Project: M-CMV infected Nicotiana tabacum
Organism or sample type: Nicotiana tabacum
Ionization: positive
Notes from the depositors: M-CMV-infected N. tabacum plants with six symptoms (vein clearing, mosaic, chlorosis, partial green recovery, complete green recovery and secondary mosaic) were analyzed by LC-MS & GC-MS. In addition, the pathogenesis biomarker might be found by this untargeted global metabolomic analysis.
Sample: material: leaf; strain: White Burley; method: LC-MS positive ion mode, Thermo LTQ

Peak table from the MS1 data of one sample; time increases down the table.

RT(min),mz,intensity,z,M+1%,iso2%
4.34,376.1,1.3e4,-,-,-
4.34,265.4,1.3e4,-,-,-
4.35,190.1,3.3e4,-,-,-
4.35,331.3,2.6e4,-,-,-
4.35,344.3,2.2e4,-,-,-
4.36,290.4,5.3e4,-,-,-
4.36,330.3,2.8e4,-,-,-
4.36,352.2,2.6e4,-,-,-
4.36,669.7,1.5e4,-,-,-
4.36,377.3,6.5e4,1,18,-
4.36,357.3,2.4e4,-,-,-
4.36,251.2,2.2e4,-,-,-
4.36,133.0,2.0e4,-,-,-
4.36,252.2,1.5e4,-,-,-
4.37,206.1,3.5e4,-,-,-
4.37,440.4,2.5e4,-,-,-
4.37,805.2,1.5e4,-,-,-
4.37,334.4,1.3e4,-,-,-
4.37,610.3,1.3e4,-,-,-
4.37,422.2,1.2e4,-,-,-
4.37,365.4,1.2e4,-,-,-
4.38,114.1,1.8e4,-,-,-
4.38,490.3,1.8e4,1,46,-
4.38,561.6,1.5e4,-,-,-
4.38,535.6,1.2e4,-,-,-
4.39,220.0,3.6e4,-,-,-
4.39,539.3,2.0e4,-,-,-
4.39,464.2,1.5e4,-,-,-
4.39,556.2,1.3e4,-,-,-
4.39,789.8,2.8e4,-,-,-
4.39,582.2,2.7e4,1,51,-
4.39,428.3,1.6e4,-,-,-
4.40,381.4,3.1e4,-,-,-
4.40,587.5,2.2e4,-,-,-
4.40,441.5,1.8e4,-,-,-
4.40,492.4,1.7e4,-,-,-
4.40,382.5,1.3e4,-,-,-
4.40,855.7,1.2e4,1,59,-
4.41,823.3,1.6e4,1,68,-
4.41,385.6,1.6e4,-,-,-
